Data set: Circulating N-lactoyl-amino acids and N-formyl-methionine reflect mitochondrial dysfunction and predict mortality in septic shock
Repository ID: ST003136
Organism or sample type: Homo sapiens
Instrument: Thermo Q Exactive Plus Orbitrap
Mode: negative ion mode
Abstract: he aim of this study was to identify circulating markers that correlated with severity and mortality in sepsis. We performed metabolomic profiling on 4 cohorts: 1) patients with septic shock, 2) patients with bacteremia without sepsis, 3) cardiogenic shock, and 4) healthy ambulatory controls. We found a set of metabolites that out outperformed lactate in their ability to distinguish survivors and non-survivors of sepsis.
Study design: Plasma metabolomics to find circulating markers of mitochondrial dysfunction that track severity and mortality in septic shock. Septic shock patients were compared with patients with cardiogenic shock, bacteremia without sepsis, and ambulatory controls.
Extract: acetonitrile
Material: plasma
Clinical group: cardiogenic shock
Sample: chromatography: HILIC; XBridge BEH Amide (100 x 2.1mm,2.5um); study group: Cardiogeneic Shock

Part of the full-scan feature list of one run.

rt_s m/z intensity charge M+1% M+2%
87 230.013 9.7e7 1 8 4
87 329.001 9.0e7 1 13 37
87 281.249 3.8e7 1 20 -
87 199.170 3.6e7 1 13 1
87 279.233 3.4e7 - - -
87 227.202 2.9e7 1 15 -
87 246.008 1.9e7 1 9 -
87 253.218 1.7e7 1 16 -
87 225.186 9.0e6 - - -
87 158.061 8.9e6 1 8 -
87 126.905 5.7e6 - - -
87 146.025 4.6e6 - - -
87 297.244 3.6e6 1 18 -
87 237.150 1.8e6 1 16 -
87 299.259 1.7e6 1 18 -
87 285.011 1.4e6 - - -
87 144.045 1.2e6 - - -
87 332.994 1.2e6 - - -
87 207.012 1.2e6 1 10 -
87 221.155 1.1e6 1 13 -
87 277.039 1.1e6 - - -
88 197.155 8.3e6 1 13 -
88 295.228 1.6e6 1 23 -
88 224.062 1.3e6 2 17 -
88 293.213 1.1e6 1 18 -
88 269.212 1.1e6 1 17 -
90 195.139 3.6e6 1 13 -
90 115.040 2.3e6 1 5 -
90 864.576 1.3e6 1 54 -
90 260.024 1.0e6 1 14 -
91 137.024 2.1e8 1 8 1
91 93.035 2.2e7 1 6 -
91 171.139 1.1e7 1 10 -
91 193.123 7.2e6 1 12 -
91 840.576 5.7e6 1 49 21
91 293.176 5.7e6 1 19 2
91 183.139 3.2e6 1 13 -
91 421.224 2.6e6 1 24 -
91 868.607 1.7e6 1 58 16
91 271.228 1.4e6 1 17 -
